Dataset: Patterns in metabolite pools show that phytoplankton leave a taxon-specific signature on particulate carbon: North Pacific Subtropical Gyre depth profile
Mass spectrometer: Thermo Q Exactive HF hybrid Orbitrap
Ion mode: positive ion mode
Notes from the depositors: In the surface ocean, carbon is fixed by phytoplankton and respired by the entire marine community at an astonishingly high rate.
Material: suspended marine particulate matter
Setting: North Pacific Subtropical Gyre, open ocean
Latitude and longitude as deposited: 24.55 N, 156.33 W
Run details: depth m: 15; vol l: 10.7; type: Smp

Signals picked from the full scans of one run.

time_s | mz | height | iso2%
91 | 313.176 | 6.4e4 | -
91 | 183.988 | 6.0e4 | -
91 | 226.137 | 5.9e4 | -
91 | 120.081 | 1.3e5 | -
91 | 180.136 | 1.2e5 | -
91 | 166.086 | 8.4e4 | -
91 | 175.071 | 5.4e4 | -
92 | 223.108 | 6.5e5 | -
92 | 343.714 | 8.3e4 | -
92 | 276.508 | 7.9e4 | -
92 | 177.087 | 5.5e4 | -
92 | 279.134 | 5.2e4 | -
92 | 280.129 | 1.5e5 | -
92 | 126.055 | 7.1e4 | -
92 | 152.082 | 6.4e4 | -
92 | 169.097 | 6.0e4 | -
92 | 142.086 | 5.8e4 | -
92 | 185.104 | 5.1e4 | -
93 | 263.150 | 1.1e5 | -
93 | 231.170 | 8.3e5 | -
93 | 298.115 | 6.2e4 | -
93 | 151.061 | 1.1e5 | -
93 | 212.078 | 1.0e5 | -
93 | 283.087 | 8.1e4 | -
94 | 145.050 | 5.8e5 | -
94 | 129.055 | 5.0e5 | -
94 | 115.039 | 4.2e5 | -
94 | 141.047 | 3.2e5 | -
94 | 187.060 | 3.1e5 | -
94 | 194.068 | 2.6e5 | -
94 | 97.029 | 8.5e4 | -
94 | 214.115 | 8.4e4 | -
94 | 218.065 | 6.1e4 | -
94 | 251.174 | 5.8e4 | -
94 | 110.522 | 1.4e5 | -
95 | 222.663 | 1.5e5 | -
95 | 294.179 | 9.6e4 | -
95 | 171.099 | 3.0e5 | -
95 | 273.127 | 5.1e4 | -
95 | 216.095 | 1.9e5 | -
95 | 183.989 | 7.5e4 | -
96 | 117.055 | 2.5e5 | -
96 | 221.008 | 5.2e4 | -
96 | 138.091 | 6.8e4 | -
96 | 173.562 | 5.2e4 | -
96 | 123.055 | 4.0e5 | -
96 | 162.007 | 1.1e5 | -
96 | 139.112 | 8.2e4 | -
96 | 273.094 | 6.9e4 | -
96 | 161.096 | 6.4e4 | -
96 | 201.073 | 6.3e4 | -
96 | 135.081 | 5.5e4 | -
96 | 157.029 | 5.2e4 | -
96 | 154.061 | 5.1e4 | -
97 | 305.100 | 6.8e5 | -
97 | 300.165 | 2.4e5 | -
97 | 153.049 | 1.8e5 | -
97 | 321.116 | 1.6e5 | -
97 | 344.192 | 1.6e5 | -
97 | 311.108 | 1.1e5 | -
97 | 356.192 | 7.2e4 | -
97 | 204.136 | 7.1e4 | -
97 | 248.051 | 6.3e4 | -
97 | 287.110 | 6.0e4 | -
97 | 99.045 | 4.9e5 | -
97 | 145.061 | 4.1e5 | -
97 | 130.134 | 1.7e5 | -
97 | 328.197 | 1.3e5 | -
97 | 351.213 | 1.1e5 | -
97 | 310.186 | 2.6e5 | -
97 | 216.096 | 2.0e5 | -
97 | 303.105 | 1.8e5 | -
97 | 161.081 | 1.1e5 | -
98 | 237.123 | 7.2e5 | -
98 | 180.575 | 1.7e5 | -
98 | 347.131 | 1.3e5 | -
98 | 136.074 | 6.1e4 | -
98 | 110.522 | 1.6e5 | -
98 | 111.541 | 7.1e4 | -
98 | 283.175 | 3.9e5 | -
98 | 300.202 | 3.8e5 | -
98 | 328.233 | 2.8e5 | -
98 | 294.145 | 2.4e5 | -
98 | 214.064 | 6.8e4 | -
98 | 119.086 | 5.9e4 | -
98 | 171.102 | 6.2e4 | -
98 | 115.964 | 5.2e4 | -
99 | 110.522 | 1.4e5 | -
99 | 349.147 | 1.1e5 | -
99 | 267.134 | 3.4e5 | -
99 | 319.136 | 1.1e5 | -
99 | 373.281 | 5.6e4 | -
99 | 187.144 | 5.6e4 | -
100 | 259.115 | 1.3e5 | -
100 | 183.988 | 6.8e4 | -
100 | 145.050 | 7.8e5 | -
100 | 115.039 | 6.4e5 | -
100 | 141.047 | 5.8e5 | -
100 | 113.024 | 5.6e5 | -
100 | 124.040 | 4.2e5 | -
100 | 110.060 | 2.9e5 | -
100 | 98.061 | 2.7e5 | -
100 | 96.045 | 2.4e5 | -
100 | 126.055 | 2.2e5 | -
100 | 200.038 | 1.8e5 | -
100 | 153.055 | 1.5e5 | -
100 | 125.060 | 1.3e5 | -
100 | 120.981 | 1.2e5 | -
100 | 139.075 | 1.2e5 | -
100 | 155.107 | 1.1e5 | -
100 | 157.086 | 1.1e5 | -
100 | 169.097 | 1.0e5 | -
100 | 169.086 | 9.6e4 | -
100 | 133.086 | 9.6e4 | -
100 | 137.060 | 8.1e4 | -
100 | 139.087 | 8.0e4 | -
100 | 142.086 | 7.8e4 | -
100 | 151.075 | 7.1e4 | -
100 | 239.149 | 6.9e4 | -
100 | 124.051 | 6.3e4 | -
100 | 170.041 | 5.3e4 | -
100 | 249.674 | 7.5e4 | -
101 | 302.196 | 1.9e5 | -
101 | 194.139 | 8.7e4 | -
102 | 295.129 | 2.8e5 | -
102 | 279.138 | 8.7e4 | -
102 | 373.245 | 7.7e4 | -
102 | 123.056 | 3.7e5 | -
102 | 131.118 | 5.8e4 | -
102 | 281.150 | 2.7e5 | -
103 | 258.170 | 6.6e4 | -
103 | 107.086 | 5.9e4 | -
104 | 324.156 | 9.9e4 | -
104 | 180.575 | 1.1e5 | -
104 | 204.136 | 6.6e4 | -
105 | 124.041 | 6.6e5 | -
105 | 245.136 | 7.5e4 | -
105 | 167.100 | 7.8e4 | -
106 | 109.029 | 2.6e5 | -
106 | 129.055 | 1.4e5 | -
106 | 100.051 | 9.7e4 | -
106 | 171.101 | 6.0e4 | -
106 | 110.522 | 1.7e5 | -
106 | 180.575 | 9.6e4 | -
106 | 134.064 | 6.9e4 | -
106 | 333.192 | 6.8e4 | -
107 | 136.062 | 8.0e5 | -
107 | 218.139 | 9.2e4 | -
107 | 183.988 | 6.9e4 | -
107 | 238.201 | 5.1e4 | -
107 | 363.163 | 7.9e4 | -
107 | 237.668 | 5.5e4 | -
107 | 114.074 | 4.0e5 | -
107 | 215.125 | 3.1e5 | -
108 | 124.041 | 6.0e5 | -
108 | 144.138 | 5.2e4 | -
108 | 123.056 | 5.4e5 | -
108 | 109.029 | 2.8e5 | -
108 | 183.988 | 6.0e4 | -
109 | 228.123 | 2.6e5 | -
109 | 157.086 | 8.8e4 | -
109 | 455.239 | 7.6e4 | -
109 | 279.137 | 9.1e4 | -
109 | 124.041 | 5.9e5 | -
109 | 110.522 | 1.6e5 | -
109 | 167.034 | 1.0e5 | -
109 | 343.187 | 8.1e4 | -
109 | 373.245 | 8.0e4 | -
109 | 214.064 | 6.9e4 | -
109 | 263.142 | 6.5e4 | -
109 | 115.964 | 5.3e4 | -
110 | 130.159 | 4.3e5 | -
110 | 210.998 | 8.2e4 | -
110 | 171.102 | 5.9e4 | -
110 | 109.029 | 7.9e5 | -
110 | 113.024 | 4.9e5 | -
110 | 129.055 | 4.5e5 | -
110 | 145.050 | 4.3e5 | -
110 | 124.040 | 4.0e5 | -
110 | 141.047 | 3.1e5 | -
110 | 115.039 | 3.1e5 | -
110 | 126.055 | 1.5e5 | -
110 | 193.144 | 7.7e4 | -
110 | 97.029 | 7.1e4 | -
110 | 294.145 | 6.5e4 | -
110 | 175.097 | 6.1e4 | -
110 | 120.981 | 5.6e4 | -
110 | 239.149 | 5.1e4 | -
111 | 187.144 | 5.2e4 | -
111 | 157.086 | 8.0e4 | -
111 | 133.076 | 6.9e4 | -
111 | 393.213 | 6.1e4 | -
111 | 149.940 | 5.2e4 | -
112 | 183.988 | 7.6e4 | -
112 | 259.100 | 6.6e5 | -
112 | 197.081 | 1.5e5 | -
112 | 334.684 | 8.9e4 | -
112 | 324.156 | 6.1e4 | -
112 | 214.827 | 5.9e4 | -
112 | 222.663 | 5.7e4 | -
